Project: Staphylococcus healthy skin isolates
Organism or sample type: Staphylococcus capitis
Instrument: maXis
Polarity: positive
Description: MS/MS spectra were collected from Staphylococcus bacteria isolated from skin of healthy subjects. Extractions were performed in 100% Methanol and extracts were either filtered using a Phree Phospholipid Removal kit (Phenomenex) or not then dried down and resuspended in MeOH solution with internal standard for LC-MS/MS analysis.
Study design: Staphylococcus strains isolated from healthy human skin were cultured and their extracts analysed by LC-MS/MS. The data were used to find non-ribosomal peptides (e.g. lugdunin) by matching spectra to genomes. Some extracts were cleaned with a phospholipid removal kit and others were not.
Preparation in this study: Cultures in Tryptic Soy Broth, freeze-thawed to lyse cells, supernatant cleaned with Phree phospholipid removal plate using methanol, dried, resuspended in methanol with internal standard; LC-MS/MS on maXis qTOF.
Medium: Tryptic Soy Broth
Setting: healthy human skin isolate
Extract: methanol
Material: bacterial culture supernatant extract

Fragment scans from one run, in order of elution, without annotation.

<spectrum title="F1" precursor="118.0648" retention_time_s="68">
<m_z>91.054 118.064</m_z>
<RelativeIntensity>7 100</RelativeIntensity>
</spectrum>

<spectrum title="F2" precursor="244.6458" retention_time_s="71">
<m_z>99.067 99.091 101.106 104.053 112.111 116.058 132.101 147.077 181.111 199.120 201.090 217.137 228.133 243.137</m_z>
<RelativeIntensity>47 48 52 52 47 45 63 59 43 55 44 64 69 100</RelativeIntensity>
</spectrum>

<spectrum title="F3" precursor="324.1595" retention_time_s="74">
<m_z>120.086 166.063 167.086 173.126 183.147 200.155 213.104 219.141 229.157 247.142 248.131 272.133 273.130 301.157</m_z>
<RelativeIntensity>19 17 17 18 53 20 13 25 56 21 15 100 22 27</RelativeIntensity>
</spectrum>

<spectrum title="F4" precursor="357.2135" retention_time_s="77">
<m_z>116.074 129.103 131.122 133.064 199.184 211.144 227.108 227.171 229.117 242.149 243.151 244.131 312.197 357.217</m_z>
<RelativeIntensity>10 10 18 19 13 10 14 22 11 100 11 15 10 34</RelativeIntensity>
</spectrum>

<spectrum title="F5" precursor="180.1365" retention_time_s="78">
<m_z>84.079 86.096 118.088 147.113</m_z>
<RelativeIntensity>100 100 67 58</RelativeIntensity>
</spectrum>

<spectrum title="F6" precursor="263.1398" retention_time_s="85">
<m_z>86.098 129.099 147.116 150.057 157.134 158.136 185.129 187.110 188.071 226.158 230.150 244.166 245.166 263.139</m_z>
<RelativeIntensity>4 3 3 3 23 5 19 3 6 4 3 22 3 100</RelativeIntensity>
</spectrum>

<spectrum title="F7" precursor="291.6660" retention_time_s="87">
<m_z>95.057 129.100 132.066 167.119 188.070 215.131 219.155 240.135 241.133 245.155 247.109 247.151 275.142 283.154</m_z>
<RelativeIntensity>40 100 52 50 62 73 45 70 42 42 60 81 46 75</RelativeIntensity>
</spectrum>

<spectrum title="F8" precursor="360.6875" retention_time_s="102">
<m_z>84.083 110.070 116.071 129.102 166.056 176.116 207.149 227.176 234.115 235.123 244.128 251.150 253.138 360.687</m_z>
<RelativeIntensity>10 54 93 23 9 19 10 20 10 10 16 11 12 100</RelativeIntensity>
</spectrum>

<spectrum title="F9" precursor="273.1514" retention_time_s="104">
<m_z>104.053 118.082 129.103 133.045 158.061 171.116 175.121 199.106 213.086 230.114 231.111 259.110 262.116 271.173</m_z>
<RelativeIntensity>88 35 73 31 46 40 33 34 50 100 39 45 29 35</RelativeIntensity>
</spectrum>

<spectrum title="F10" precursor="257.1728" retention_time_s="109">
<m_z>86.088 110.070 120.084 129.090 155.079 156.077 169.131 181.080 186.098 226.127 231.117 244.130 251.152 253.124</m_z>
<RelativeIntensity>82 77 67 38 39 51 41 29 34 39 50 44 100 30</RelativeIntensity>
</spectrum>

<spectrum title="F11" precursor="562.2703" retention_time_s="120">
<m_z>173.127 187.146 191.083 197.129 201.125 215.105 215.136 249.075 296.197 348.139 356.125 544.252 560.285 562.267</m_z>
<RelativeIntensity>9 9 9 22 9 11 10 14 8 11 17 8 24 100</RelativeIntensity>
</spectrum>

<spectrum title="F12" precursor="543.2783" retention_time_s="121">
<m_z>169.131 187.075 215.139 226.119 227.105 244.131 247.128 258.108 300.154 332.148 373.174 374.173 399.224 543.281</m_z>
<RelativeIntensity>9 18 18 27 10 62 25 13 30 11 100 10 38 75</RelativeIntensity>
</spectrum>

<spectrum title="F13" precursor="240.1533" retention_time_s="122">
<m_z>86.096 110.073 116.073 117.076 166.058 179.081 192.030 199.182 223.145 225.189 229.153 234.125 235.122 240.155</m_z>
<RelativeIntensity>100 60 38 13 72 16 14 22 22 17 49 33 56 44</RelativeIntensity>
</spectrum>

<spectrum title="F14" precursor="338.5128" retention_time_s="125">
<m_z>86.096 104.051 110.071 129.105 130.084 147.111 189.128 203.110 217.130 240.127 244.163 245.164 266.163 268.163</m_z>
<RelativeIntensity>27 12 52 36 11 11 10 11 15 22 100 17 18 10</RelativeIntensity>
</spectrum>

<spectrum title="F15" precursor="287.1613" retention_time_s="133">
<m_z>86.096 112.087 116.070 117.072 120.081 142.099 169.108 171.113 175.109 186.136 197.104 214.128 215.135 217.131</m_z>
<RelativeIntensity>3 3 100 4 7 3 8 5 3 9 5 38 5 3</RelativeIntensity>
</spectrum>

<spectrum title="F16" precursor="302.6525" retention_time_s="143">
<m_z>84.045 116.070 129.099 143.120 159.095 169.132 227.089 233.127 240.140 257.165 261.118 283.111 285.127 301.144</m_z>
<RelativeIntensity>24 100 25 32 29 37 28 47 33 37 59 24 99 47</RelativeIntensity>
</spectrum>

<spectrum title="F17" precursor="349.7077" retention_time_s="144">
<m_z>102.056 120.067 143.118 171.111 171.150 183.149 199.107 211.144 217.116 268.168 294.180 300.160 312.191 318.166</m_z>
<RelativeIntensity>13 14 97 100 8 69 16 27 62 10 18 8 62 20</RelativeIntensity>
</spectrum>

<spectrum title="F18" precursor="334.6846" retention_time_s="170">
<m_z>86.096 141.101 167.082 184.108 195.072 201.123 202.125 212.102 229.117 229.156 230.119 230.153 309.145 326.180</m_z>
<RelativeIntensity>7 8 13 10 4 100 7 40 26 46 4 7 9 4</RelativeIntensity>
</spectrum>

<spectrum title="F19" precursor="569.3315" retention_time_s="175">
<m_z>169.134 186.125 213.086 214.118 215.135 226.118 229.155 230.114 231.099 243.132 284.126 339.203 397.210 468.244</m_z>
<RelativeIntensity>7 30 8 20 7 19 10 100 38 10 12 9 7 10</RelativeIntensity>
</spectrum>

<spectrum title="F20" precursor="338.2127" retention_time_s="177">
<m_z>110.073 116.071 166.060 209.140 211.142 215.136 220.108 229.154 233.138 237.134 238.137 251.152 261.133 279.148</m_z>
<RelativeIntensity>14 100 19 9 4 5 12 5 6 47 7 6 8 9</RelativeIntensity>
</spectrum>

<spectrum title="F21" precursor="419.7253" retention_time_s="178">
<m_z>116.067 155.084 183.148 213.087 217.130 229.155 230.113 231.097 245.127 252.137 337.221 365.218 366.213 399.195</m_z>
<RelativeIntensity>9 12 12 8 14 7 100 51 21 34 22 32 7 12</RelativeIntensity>
</spectrum>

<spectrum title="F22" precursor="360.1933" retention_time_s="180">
<m_z>132.106 195.109 199.159 199.180 215.135 227.151 227.175 241.159 244.136 263.087 263.142 349.187 358.220 360.189</m_z>
<RelativeIntensity>35 27 24 33 21 50 79 29 21 24 50 24 51 100</RelativeIntensity>
</spectrum>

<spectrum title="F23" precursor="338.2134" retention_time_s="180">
<m_z>76.043 86.093 116.071 117.077 120.068 155.083 203.096 204.076 210.119 237.138 251.159 294.184 322.140 331.182</m_z>
<RelativeIntensity>13 12 100 18 11 12 13 13 10 54 18 14 13 13</RelativeIntensity>
</spectrum>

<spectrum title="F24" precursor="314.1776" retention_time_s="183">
<m_z>86.096 116.068 155.085 171.109 217.131 218.136 229.155 230.147 245.128 246.127 249.134 284.137 291.680 302.144</m_z>
<RelativeIntensity>30 7 8 7 100 19 35 9 96 16 8 13 7 19</RelativeIntensity>
</spectrum>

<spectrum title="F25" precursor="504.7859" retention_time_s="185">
<m_z>116.070 199.103 213.089 226.119 229.152 230.112 230.157 244.124 245.127 249.153 261.161 339.198 390.200 503.278</m_z>
<RelativeIntensity>13 15 13 14 81 100 21 15 23 10 13 15 12 21</RelativeIntensity>
</spectrum>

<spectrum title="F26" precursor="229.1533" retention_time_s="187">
<m_z>130.058 158.083 181.097 182.112 183.070 183.104 185.157 186.059 210.088 212.110 213.126 229.153</m_z>
<RelativeIntensity>13 19 28 25 12 11 14 19 16 22 5 100</RelativeIntensity>
</spectrum>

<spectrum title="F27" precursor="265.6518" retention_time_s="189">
<m_z>114.080 120.089 127.088 155.061 155.084 156.077 177.103 209.117 217.137 220.138 229.158 245.136 248.127 252.132</m_z>
<RelativeIntensity>19 21 54 28 100 33 27 35 21 25 31 26 23 22</RelativeIntensity>
</spectrum>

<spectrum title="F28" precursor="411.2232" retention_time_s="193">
<m_z>155.080 169.133 195.076 197.127 213.086 215.139 216.141 241.082 272.161 292.126 338.134 367.232 385.242 409.212</m_z>
<RelativeIntensity>17 76 39 32 40 73 15 100 73 13 21 21 28 23</RelativeIntensity>
</spectrum>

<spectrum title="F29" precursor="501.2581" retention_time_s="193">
<m_z>116.071 173.128 183.147 201.122 213.071 215.140 217.130 226.121 229.158 230.113 231.113 245.128 337.231 340.158</m_z>
<RelativeIntensity>13 23 16 10 8 55 13 13 10 100 13 10 8 14</RelativeIntensity>
</spectrum>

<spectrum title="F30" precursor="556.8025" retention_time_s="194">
<m_z>106.050 116.070 171.149 199.106 199.143 227.104 245.127 263.139 332.145 333.147 342.181 360.191 455.263 472.291</m_z>
<RelativeIntensity>27 20 30 28 40 27 25 17 100 15 18 48 25 18</RelativeIntensity>
</spectrum>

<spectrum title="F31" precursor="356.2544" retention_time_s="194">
<m_z>98.101 132.097 143.118 154.158 183.095 188.107 193.136 226.119 229.142 239.181 243.168 244.171 258.075 356.249</m_z>
<RelativeIntensity>17 25 14 25 14 14 13 19 14 28 24 17 12 100</RelativeIntensity>
</spectrum>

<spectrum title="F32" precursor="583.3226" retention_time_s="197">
<m_z>116.071 183.151 211.141 217.126 229.155 230.114 230.156 244.129 245.113 326.202 337.215 410.206 440.246 580.322</m_z>
<RelativeIntensity>32 33 24 31 47 100 28 28 44 35 22 22 17 42</RelativeIntensity>
</spectrum>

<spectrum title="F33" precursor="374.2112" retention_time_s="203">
<m_z>117.077 130.105 167.117 168.076 181.134 209.131 213.123 229.156 244.168 245.132 246.132 326.208 327.188 374.209</m_z>
<RelativeIntensity>13 14 34 37 45 40 58 22 17 14 17 100 19 24</RelativeIntensity>
</spectrum>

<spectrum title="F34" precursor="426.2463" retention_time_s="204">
<m_z>116.071 130.063 171.115 215.139 229.154 230.160 244.136 263.145 267.158 296.196 298.175 326.210 360.190 398.260</m_z>
<RelativeIntensity>25 13 10 28 100 27 10 17 10 10 19 13 24 15</RelativeIntensity>
</spectrum>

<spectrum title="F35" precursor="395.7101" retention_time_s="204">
<m_z>116.070 120.079 166.062 185.130 217.133 220.105 223.157 229.156 237.135 245.127 247.141 261.126 350.220 376.204</m_z>
<RelativeIntensity>21 8 13 8 10 10 9 100 40 9 10 12 16 7</RelativeIntensity>
</spectrum>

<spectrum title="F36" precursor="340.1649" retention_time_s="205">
<m_z>107.050 129.097 181.088 185.127 204.099 206.122 207.111 233.114 234.084 234.123 244.123 294.119 338.183 340.164</m_z>
<RelativeIntensity>10 3 3 4 3 3 4 13 4 59 3 3 4 100</RelativeIntensity>
</spectrum>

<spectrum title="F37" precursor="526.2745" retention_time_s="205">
<m_z>116.073 215.142 217.136 229.156 230.155 244.129 245.126 286.180 313.152 341.149 343.167 361.170 371.160 383.230</m_z>
<RelativeIntensity>9 8 14 100 13 11 12 12 17 10 11 11 13 26</RelativeIntensity>
</spectrum>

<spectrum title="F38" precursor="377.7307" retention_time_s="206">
<m_z>116.069 197.127 214.088 217.135 229.133 229.157 230.164 233.130 245.129 263.134 282.200 283.194 290.123 296.198</m_z>
<RelativeIntensity>22 12 10 18 26 100 14 12 15 18 14 11 10 11</RelativeIntensity>
</spectrum>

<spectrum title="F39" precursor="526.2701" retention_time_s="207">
<m_z>116.068 181.098 197.124 215.137 229.155 230.159 245.119 255.109 263.119 272.164 283.125 284.119 314.152 524.287</m_z>
<RelativeIntensity>30 15 18 35 100 17 15 16 18 17 16 16 15 19</RelativeIntensity>
</spectrum>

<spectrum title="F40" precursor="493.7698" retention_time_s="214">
<m_z>116.071 136.077 171.149 217.134 229.156 235.144 245.127 252.133 263.142 337.225 365.220 383.234 399.206 480.281</m_z>
<RelativeIntensity>100 15 12 25 48 31 15 9 23 11 13 12 11 8</RelativeIntensity>
</spectrum>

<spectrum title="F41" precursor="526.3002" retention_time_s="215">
<m_z>116.073 171.089 183.150 215.135 227.157 229.151 235.145 267.155 312.173 395.226 396.233 413.211 524.285 526.302</m_z>
<RelativeIntensity>13 14 7 24 16 22 8 8 30 31 8 6 7 100</RelativeIntensity>
</spectrum>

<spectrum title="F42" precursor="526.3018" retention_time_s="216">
<m_z>116.070 171.091 215.134 217.135 227.159 229.157 243.126 244.129 263.138 295.147 312.162 395.221 413.219 526.302</m_z>
<RelativeIntensity>6 11 19 5 18 32 5 8 6 5 9 10 9 100</RelativeIntensity>
</spectrum>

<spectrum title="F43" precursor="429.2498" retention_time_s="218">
<m_z>116.067 158.086 171.089 174.057 215.140 227.154 229.154 298.171 299.107 300.111 316.163 317.167 412.193 429.248</m_z>
<RelativeIntensity>12 13 14 25 30 14 100 30 74 14 26 14 15 94</RelativeIntensity>
</spectrum>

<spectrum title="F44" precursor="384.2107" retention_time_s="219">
<m_z>154.086 156.102 169.130 211.117 215.136 216.140 219.129 229.162 266.132 267.134 268.143 284.126 297.179 366.204</m_z>
<RelativeIntensity>22 22 29 22 68 34 26 39 23 100 32 23 53 42</RelativeIntensity>
</spectrum>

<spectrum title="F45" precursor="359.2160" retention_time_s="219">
<m_z>116.070 133.066 164.080 166.061 167.066 200.126 229.148 230.160 233.137 251.131 256.107 277.148 279.142 325.123</m_z>
<RelativeIntensity>79 21 56 78 45 24 100 26 24 50 22 21 71 35</RelativeIntensity>
</spectrum>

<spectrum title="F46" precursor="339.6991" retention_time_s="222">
<m_z>86.093 116.048 116.069 185.107 186.110 195.096 211.134 212.118 213.122 223.084 280.177 302.146 325.205 326.198</m_z>
<RelativeIntensity>7 6 100 12 9 5 4 65 15 9 5 6 26 6</RelativeIntensity>
</spectrum>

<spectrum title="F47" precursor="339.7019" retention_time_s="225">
<m_z>116.071 168.067 185.108 185.120 195.092 210.111 212.117 213.121 230.064 230.115 280.176 325.200 336.169 338.159</m_z>
<RelativeIntensity>100 4 6 5 7 6 47 17 8 5 5 7 6 4</RelativeIntensity>
</spectrum>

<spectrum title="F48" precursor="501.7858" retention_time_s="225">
<m_z>116.072 120.079 185.165 199.143 213.158 215.134 229.154 245.124 286.173 356.172 376.224 383.206 383.236 488.291</m_z>
<RelativeIntensity>14 15 18 16 49 14 100 17 15 13 15 19 30 11</RelativeIntensity>
</spectrum>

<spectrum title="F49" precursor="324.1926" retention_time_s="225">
<m_z>97.100 115.089 165.098 169.076 178.074 179.122 206.070 207.120 213.159 225.128 249.184 277.117 322.081 324.196</m_z>
<RelativeIntensity>20 17 15 15 26 46 15 15 28 27 16 26 17 100</RelativeIntensity>
</spectrum>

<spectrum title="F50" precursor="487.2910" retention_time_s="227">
<m_z>86.094 110.071 116.070 117.074 183.154 195.112 199.142 215.136 229.157 244.121 245.127 302.127 342.188 358.219</m_z>
<RelativeIntensity>34 39 49 34 39 33 33 60 100 40 56 34 39 44</RelativeIntensity>
</spectrum>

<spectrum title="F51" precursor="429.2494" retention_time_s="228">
<m_z>158.089 170.085 171.091 181.059 184.115 199.089 215.140 227.154 255.145 267.155 298.173 299.176 316.161 429.248</m_z>
<RelativeIntensity>7 5 6 6 12 5 7 37 5 5 58 10 16 100</RelativeIntensity>
</spectrum>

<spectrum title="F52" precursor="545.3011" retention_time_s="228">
<m_z>116.066 173.133 229.101 229.155 230.113 230.165 231.164 244.099 244.133 246.140 300.192 326.203 383.237 543.263</m_z>
<RelativeIntensity>34 28 22 100 25 21 27 24 21 24 38 49 45 27</RelativeIntensity>
</spectrum>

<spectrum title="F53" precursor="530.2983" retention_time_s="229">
<m_z>116.068 121.086 195.117 206.051 215.146 217.134 227.108 229.152 236.143 259.101 302.154 376.228 377.222 530.299</m_z>
<RelativeIntensity>33 10 19 11 21 17 12 100 10 11 20 15 10 44</RelativeIntensity>
</spectrum>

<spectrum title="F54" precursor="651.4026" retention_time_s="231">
<m_z>116.070 183.150 197.130 215.136 229.154 230.113 244.130 245.116 255.122 340.160 360.212 369.264 583.318 649.344</m_z>
<RelativeIntensity>18 18 19 56 55 59 100 40 19 15 17 21 37 17</RelativeIntensity>
</spectrum>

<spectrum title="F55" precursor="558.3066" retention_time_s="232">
<m_z>163.053 183.145 215.139 219.113 227.112 229.158 236.139 263.145 264.133 265.130 312.187 331.126 344.179 360.193</m_z>
<RelativeIntensity>14 10 52 12 10 30 100 19 84 25 12 11 10 33</RelativeIntensity>
</spectrum>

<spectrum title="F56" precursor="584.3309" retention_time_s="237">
<m_z>116.073 213.161 227.106 229.153 231.108 241.153 245.132 263.134 326.160 342.181 344.182 345.180 360.193 584.327</m_z>
<RelativeIntensity>12 20 20 24 10 21 18 19 12 26 100 14 41 11</RelativeIntensity>
</spectrum>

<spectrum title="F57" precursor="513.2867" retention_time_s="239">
<m_z>102.055 171.148 187.100 189.103 199.140 225.112 227.108 228.109 229.153 245.111 342.184 369.117 431.237 455.277</m_z>
<RelativeIntensity>11 22 17 13 14 16 25 13 32 100 25 11 13 21</RelativeIntensity>
</spectrum>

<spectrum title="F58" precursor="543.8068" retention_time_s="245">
<m_z>116.071 117.073 120.076 200.132 215.144 223.146 229.119 229.152 233.142 244.129 330.204 370.173 376.226 392.179</m_z>
<RelativeIntensity>100 10 5 5 6 8 9 37 17 7 5 5 10 15</RelativeIntensity>
</spectrum>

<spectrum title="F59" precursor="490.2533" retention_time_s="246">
<m_z>116.068 229.157 230.165 231.163 232.136 251.119 261.140 279.158 285.163 315.147 316.188 352.667 359.161 488.238</m_z>
<RelativeIntensity>7 100 13 6 3 4 4 3 4 3 3 3 16 3</RelativeIntensity>
</spectrum>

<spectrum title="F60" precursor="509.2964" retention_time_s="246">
<m_z>116.070 211.148 215.137 219.143 229.121 229.155 244.130 245.115 253.131 281.151 283.091 323.211 326.219 394.233</m_z>
<RelativeIntensity>65 24 21 26 30 82 49 36 23 100 21 23 29 83</RelativeIntensity>
</spectrum>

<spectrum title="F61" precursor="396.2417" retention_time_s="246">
<m_z>116.066 156.150 183.136 185.102 212.091 212.123 221.091 229.151 230.156 280.201 325.197 349.237 353.194 354.195</m_z>
<RelativeIntensity>23 16 14 18 21 100 16 100 43 16 57 15 41 20</RelativeIntensity>
</spectrum>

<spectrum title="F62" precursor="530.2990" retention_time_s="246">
<m_z>166.080 183.157 211.146 212.108 215.136 229.114 229.157 244.131 255.123 284.121 361.201 376.222 487.288 530.302</m_z>
<RelativeIntensity>12 13 23 15 16 23 100 13 18 11 11 11 13 39</RelativeIntensity>
</spectrum>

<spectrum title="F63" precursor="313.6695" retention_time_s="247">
<m_z>86.094 116.070 178.064 183.147 188.040 206.059 211.150 269.202 273.071 273.134 274.142 296.245 301.132 302.133</m_z>
<RelativeIntensity>7 63 5 4 9 23 8 4 4 100 13 4 62 11</RelativeIntensity>
</spectrum>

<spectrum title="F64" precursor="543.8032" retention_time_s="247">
<m_z>116.071 120.058 183.149 211.145 221.137 229.155 233.145 245.107 261.134 326.201 337.168 358.188 360.203 473.275</m_z>
<RelativeIntensity>100 19 13 25 12 79 21 15 19 19 16 23 11 13</RelativeIntensity>
</spectrum>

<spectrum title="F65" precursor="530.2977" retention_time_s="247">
<m_z>116.075 200.141 215.140 217.134 229.154 257.142 274.156 294.124 316.144 380.157 425.147 457.755 514.268 530.296</m_z>
<RelativeIntensity>16 11 25 11 100 11 11 16 10 13 10 10 10 66</RelativeIntensity>
</spectrum>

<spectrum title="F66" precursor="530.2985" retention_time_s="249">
<m_z>101.076 103.071 140.062 147.080 215.140 229.156 230.155 233.092 243.100 256.130 347.169 371.180 432.211 530.299</m_z>
<RelativeIntensity>11 11 13 13 16 100 20 10 12 14 12 11 11 75</RelativeIntensity>
</spectrum>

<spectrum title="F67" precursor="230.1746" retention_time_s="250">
<m_z>86.095 99.079 118.054 132.100 133.107 174.084 182.098 184.103 184.139 184.172 195.134 211.093 213.179 230.178</m_z>
<RelativeIntensity>23 39 10 100 17 8 7 9 5 47 9 12 4 63</RelativeIntensity>
</spectrum>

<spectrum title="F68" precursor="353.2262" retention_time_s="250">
<m_z>129.105 148.071 166.083 207.084 236.122 252.082 306.152 307.149 334.236 336.160 348.067 351.163 351.204 353.225</m_z>
<RelativeIntensity>8 9 10 9 11 6 20 11 9 12 7 10 13 100</RelativeIntensity>
</spectrum>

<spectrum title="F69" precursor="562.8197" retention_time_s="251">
<m_z>116.071 118.084 120.079 171.146 195.117 199.149 217.132 227.106 229.150 245.093 344.184 345.177 358.212 486.282</m_z>
<RelativeIntensity>22 32 22 30 27 31 30 25 41 30 100 23 28 24</RelativeIntensity>
</spectrum>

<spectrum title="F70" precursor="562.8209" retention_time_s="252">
<m_z>116.066 118.086 120.077 171.148 199.147 209.086 229.118 229.151 230.116 279.146 344.182 346.155 455.276 456.274</m_z>
<RelativeIntensity>40 38 35 38 77 34 35 63 100 39 86 36 49 35</RelativeIntensity>
</spectrum>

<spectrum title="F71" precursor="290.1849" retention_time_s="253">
<m_z>81.063 116.051 167.088 204.078 220.143 235.179 242.186 247.132 248.143 249.103 249.147 251.157 288.199 290.186</m_z>
<RelativeIntensity>6 6 5 8 6 7 5 6 22 5 14 7 7 100</RelativeIntensity>
</spectrum>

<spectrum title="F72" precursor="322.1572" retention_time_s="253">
<m_z>86.098 116.063 201.092 218.075 218.126 219.137 219.150 235.113 272.196 274.144 276.163 298.186 320.196 322.158</m_z>
<RelativeIntensity>17 13 13 9 27 9 11 11 12 11 10 10 10 100</RelativeIntensity>
</spectrum>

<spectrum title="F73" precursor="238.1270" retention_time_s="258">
<m_z>163.072 191.000 196.103 197.091 231.994 238.125</m_z>
<RelativeIntensity>10 18 12 8 12 100</RelativeIntensity>
</spectrum>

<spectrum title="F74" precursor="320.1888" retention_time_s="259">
<m_z>149.029 166.055 170.056 174.048 256.177 256.203 257.201 270.113 277.143 279.067 293.095 302.181 308.131 320.191</m_z>
<RelativeIntensity>19 100 16 16 39 23 25 22 18 14 23 13 16 31</RelativeIntensity>
</spectrum>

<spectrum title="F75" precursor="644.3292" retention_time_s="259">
<m_z>183.149 211.147 213.119 229.155 230.160 255.113 257.152 340.184 360.198 380.165 388.195 416.180 465.253 644.334</m_z>
<RelativeIntensity>7 6 8 100 22 8 11 19 10 8 11 8 7 29</RelativeIntensity>
</spectrum>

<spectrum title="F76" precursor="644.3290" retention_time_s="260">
<m_z>116.070 213.063 213.124 227.123 229.153 230.111 230.154 244.131 255.119 283.109 360.190 380.155 388.190 494.257</m_z>
<RelativeIntensity>7 6 10 6 100 10 11 6 9 18 9 10 14 10</RelativeIntensity>
</spectrum>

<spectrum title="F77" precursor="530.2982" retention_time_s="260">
<m_z>86.097 155.078 200.057 200.072 228.115 229.157 230.158 243.149 271.138 284.146 299.141 301.181 326.195 530.304</m_z>
<RelativeIntensity>13 10 19 21 10 93 20 17 24 12 100 11 10 49</RelativeIntensity>
</spectrum>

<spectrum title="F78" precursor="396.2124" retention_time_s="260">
<m_z>86.095 166.111 211.147 212.062 214.077 229.156 258.076 269.134 276.202 325.137 326.144 337.064 342.234 353.126</m_z>
<RelativeIntensity>21 19 24 23 20 100 20 21 23 57 21 19 27 23</RelativeIntensity>
</spectrum>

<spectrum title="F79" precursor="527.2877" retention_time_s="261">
<m_z>120.084 200.073 215.142 227.122 229.116 229.153 259.086 271.123 271.154 273.132 299.135 300.146 326.211 507.302</m_z>
<RelativeIntensity>14 38 10 12 15 100 10 11 28 15 44 16 10 10</RelativeIntensity>
</spectrum>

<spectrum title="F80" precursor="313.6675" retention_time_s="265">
<m_z>86.097 116.073 183.102 186.098 188.042 196.113 200.157 209.132 231.089 243.160 273.097 273.128 274.134 301.129</m_z>
<RelativeIntensity>16 57 17 19 17 10 25 12 11 12 12 100 18 67</RelativeIntensity>
</spectrum>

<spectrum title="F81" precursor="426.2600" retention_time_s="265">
<m_z>172.122 187.108 215.138 216.144 244.127 265.137 270.146 283.145 306.162 308.106 309.184 311.132 424.125 426.262</m_z>
<RelativeIntensity>19 14 100 26 18 17 14 22 19 17 15 15 19 36</RelativeIntensity>
</spectrum>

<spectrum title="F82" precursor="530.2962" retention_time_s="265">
<m_z>86.081 130.069 132.099 148.032 169.140 185.129 213.147 229.153 230.137 243.100 283.113 374.189 399.221 414.185</m_z>
<RelativeIntensity>19 20 19 21 22 24 22 100 18 26 26 19 21 20</RelativeIntensity>
</spectrum>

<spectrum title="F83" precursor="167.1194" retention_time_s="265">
<m_z>85.957 125.990 143.961 162.007 167.119</m_z>
<RelativeIntensity>27 26 14 29 100</RelativeIntensity>
</spectrum>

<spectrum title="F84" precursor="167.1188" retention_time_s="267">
<m_z>84.962 125.987 143.969 145.034 161.999 162.022 167.122</m_z>
<RelativeIntensity>23 12 10 4 16 9 100</RelativeIntensity>
</spectrum>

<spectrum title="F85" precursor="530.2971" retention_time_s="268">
<m_z>110.100 118.088 209.076 217.119 227.121 228.129 229.156 244.125 257.151 302.151 378.198 453.187 478.195 530.299</m_z>
<RelativeIntensity>18 15 25 21 22 15 100 17 17 15 17 16 17 76</RelativeIntensity>
</spectrum>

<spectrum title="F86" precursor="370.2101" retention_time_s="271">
<m_z>86.094 132.102 160.055 178.060 183.149 205.075 206.057 211.140 215.128 229.153 230.158 273.133 274.137 301.128</m_z>
<RelativeIntensity>8 5 7 10 14 4 20 5 4 100 14 81 13 39</RelativeIntensity>
</spectrum>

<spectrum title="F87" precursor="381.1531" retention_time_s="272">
<m_z>86.089 105.022 118.088 160.053 169.091 203.133 206.025 260.119 273.132 274.138 275.202 338.139 344.174 381.154</m_z>
<RelativeIntensity>14 13 12 16 15 13 12 12 19 24 17 12 18 100</RelativeIntensity>
</spectrum>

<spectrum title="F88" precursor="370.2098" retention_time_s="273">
<m_z>89.064 160.050 183.150 188.053 211.141 229.157 230.157 231.177 257.060 273.134 274.132 301.127 302.133 327.076</m_z>
<RelativeIntensity>7 10 10 16 16 100 9 8 7 89 24 48 15 9</RelativeIntensity>
</spectrum>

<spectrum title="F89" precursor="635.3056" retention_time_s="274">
<m_z>116.071 229.144 230.119 233.131 245.183 357.136 357.186 358.147 358.184 359.205 380.189 520.245 521.268 522.210</m_z>
<RelativeIntensity>14 14 26 16 12 13 91 11 23 13 13 100 13 11</RelativeIntensity>
</spectrum>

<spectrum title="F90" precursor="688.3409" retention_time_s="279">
<m_z>183.149 211.143 217.072 229.153 230.121 240.083 326.209 335.156 363.148 364.129 395.258 460.208 573.284 574.267</m_z>
<RelativeIntensity>28 53 23 38 22 18 71 100 54 17 18 24 51 24</RelativeIntensity>
</spectrum>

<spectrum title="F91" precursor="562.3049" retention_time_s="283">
<m_z>171.150 199.111 199.144 217.126 227.103 229.150 247.133 249.161 295.168 342.181 344.185 345.184 427.268 486.274</m_z>
<RelativeIntensity>19 40 20 20 42 28 22 41 70 34 100 19 20 19</RelativeIntensity>
</spectrum>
